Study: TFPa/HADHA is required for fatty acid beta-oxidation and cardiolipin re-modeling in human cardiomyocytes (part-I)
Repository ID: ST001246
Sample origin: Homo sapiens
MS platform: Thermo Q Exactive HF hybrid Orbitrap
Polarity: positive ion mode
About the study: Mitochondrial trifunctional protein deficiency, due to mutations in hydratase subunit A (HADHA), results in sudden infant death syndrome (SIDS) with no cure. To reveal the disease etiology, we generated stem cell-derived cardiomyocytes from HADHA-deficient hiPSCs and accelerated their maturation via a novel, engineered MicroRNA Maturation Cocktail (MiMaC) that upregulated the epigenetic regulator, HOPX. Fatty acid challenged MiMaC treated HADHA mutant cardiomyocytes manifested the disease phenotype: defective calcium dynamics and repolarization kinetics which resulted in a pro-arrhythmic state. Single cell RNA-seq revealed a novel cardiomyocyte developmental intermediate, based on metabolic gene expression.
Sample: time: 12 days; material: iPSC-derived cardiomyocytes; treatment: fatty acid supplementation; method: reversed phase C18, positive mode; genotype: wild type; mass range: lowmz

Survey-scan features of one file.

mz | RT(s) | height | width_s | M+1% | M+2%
624.604 | 370 | 2.0e5 | 4 | - | -
590.484 | 371 | 2.0e5 | 5 | - | -
569.561 | 371 | 2.3e5 | 4 | - | -
667.518 | 371 | 1.9e5 | 4 | - | -
150.027 | 372 | 2.1e6 | 6 | 8 | -
776.556 | 372 | 1.4e6 | 6 | 55 | -
584.525 | 372 | 1.0e6 | 7 | 40 | -
214.102 | 372 | 8.7e5 | 6 | - | -
778.617 | 372 | 6.1e5 | 4 | 47 | -
605.550 | 372 | 5.7e5 | 4 | 40 | -
756.633 | 372 | 5.2e5 | 3 | 56 | -
186.639 | 372 | 5.2e5 | 4 | - | -
716.559 | 372 | 4.6e5 | 3 | 41 | -
532.439 | 372 | 4.3e5 | 22 | - | -
687.573 | 372 | 4.2e5 | 8 | - | -
186.644 | 372 | 3.2e5 | 4 | - | -
787.604 | 372 | 2.8e5 | 3 | - | -
575.551 | 372 | 2.7e5 | 3 | - | -
186.890 | 372 | 2.5e5 | 4 | - | -
681.485 | 372 | 2.5e5 | 2 | - | -
680.481 | 372 | 2.3e5 | 4 | - | -
214.071 | 372 | 2.3e5 | 8 | - | -
783.572 | 372 | 2.2e5 | 8 | - | -
784.524 | 372 | 1.8e5 | 1 | - | -
848.652 | 372 | 2.2e5 | 2 | - | -
214.080 | 373 | 8.7e5 | 7 | - | -
214.146 | 373 | 1.8e5 | 16 | - | -
214.074 | 373 | 4.0e5 | 11 | - | -
735.573 | 373 | 1.8e5 | 4 | - | -
550.556 | 373 | 2.3e6 | 4 | 40 | 11
784.585 | 373 | 4.2e5 | 6 | 50 | -
637.660 | 373 | 2.9e5 | 4 | - | -
773.655 | 374 | 8.9e5 | 4 | 53 | 9
214.066 | 374 | 2.1e5 | 5 | - | -
813.685 | 374 | 9.5e5 | 4 | 43 | 17
393.290 | 374 | 3.7e5 | 13 | - | -
572.538 | 374 | 1.9e5 | 5 | - | -
613.551 | 374 | 1.9e5 | 4 | - | -
805.679 | 375 | 5.7e5 | 4 | 53 | -
337.274 | 375 | 3.1e5 | 4 | - | -
575.503 | 375 | 6.8e5 | 4 | 47 | -
790.529 | 375 | 5.9e5 | 7 | 50 | -
862.629 | 375 | 2.3e5 | 2 | 30 | -
821.651 | 375 | 2.1e5 | 4 | - | -
638.573 | 376 | 9.2e5 | 4 | 54 | -
631.470 | 376 | 6.1e5 | 4 | 39 | -
853.677 | 376 | 5.3e5 | 4 | 53 | -
313.274 | 376 | 5.3e5 | 4 | 24 | -
794.567 | 376 | 4.8e5 | 4 | 41 | -
822.600 | 376 | 4.6e5 | 4 | 60 | -
279.177 | 376 | 2.5e5 | 33 | - | -
768.588 | 376 | 5.7e5 | 3 | 39 | -
680.619 | 376 | 4.6e5 | 4 | 52 | -
694.634 | 376 | 4.4e5 | 4 | 55 | -
371.240 | 376 | 3.5e5 | 10 | - | -
666.603 | 376 | 2.0e5 | 3 | 30 | -
131.162 | 376 | 2.3e6 | 6 | - | -
592.566 | 376 | 6.2e5 | 4 | 51 | -
846.635 | 376 | 4.1e5 | 3 | 58 | -
130.161 | 376 | 3.6e5 | 22 | - | -
279.141 | 376 | 2.8e5 | 28 | - | -
419.316 | 376 | 2.2e5 | 12 | - | -
798.539 | 376 | 2.1e5 | 4 | 64 | -
132.138 | 377 | 6.1e5 | 28 | - | -
830.647 | 377 | 4.8e5 | 4 | 49 | 18
614.548 | 377 | 3.5e5 | 3 | 43 | -
750.559 | 377 | 3.0e5 | 7 | - | -
618.582 | 377 | 2.5e5 | 4 | - | -
640.563 | 377 | 2.0e5 | 4 | 48 | -
135.084 | 378 | 4.7e5 | 7 | - | -
214.080 | 378 | 7.1e5 | 3 | - | -
211.194 | 378 | 2.7e5 | 5 | - | -
413.266 | 379 | 1.9e6 | 6 | 30 | -
794.604 | 379 | 1.0e6 | 4 | 50 | -
436.342 | 379 | 9.4e5 | 7 | 26 | -
664.590 | 379 | 8.5e5 | 3 | 48 | -
479.393 | 379 | 7.7e5 | 18 | 21 | -
381.283 | 379 | 6.7e5 | 19 | 10 | -
720.650 | 379 | 5.9e5 | 2 | 35 | -
799.637 | 379 | 5.7e5 | 10 | - | -
338.233 | 379 | 5.1e5 | 9 | - | -
706.635 | 379 | 4.9e5 | 4 | 40 | -
663.567 | 379 | 4.5e5 | 4 | - | -
657.486 | 379 | 4.3e5 | 4 | 49 | -
601.518 | 379 | 4.1e5 | 3 | 40 | -
493.408 | 379 | 3.8e5 | 7 | - | -
323.197 | 379 | 3.7e5 | 9 | 17 | -
464.374 | 379 | 3.4e5 | 4 | 20 | -
317.115 | 379 | 3.3e5 | 8 | - | -
757.593 | 379 | 3.2e5 | 4 | - | -
435.322 | 379 | 3.1e5 | 8 | 23 | -
692.619 | 379 | 2.1e5 | 2 | - | -
130.164 | 379 | 2.1e5 | 11 | - | -
820.620 | 379 | 2.0e5 | 3 | - | -
339.290 | 379 | 1.8e5 | 2 | - | -
537.395 | 379 | 1.8e5 | 2 | - | -
279.174 | 379 | 1.7e5 | 6 | - | -
225.209 | 379 | 2.4e5 | 5 | - | -
770.603 | 380 | 2.4e6 | 4 | 51 | -
802.633 | 380 | 2.0e5 | 5 | - | -
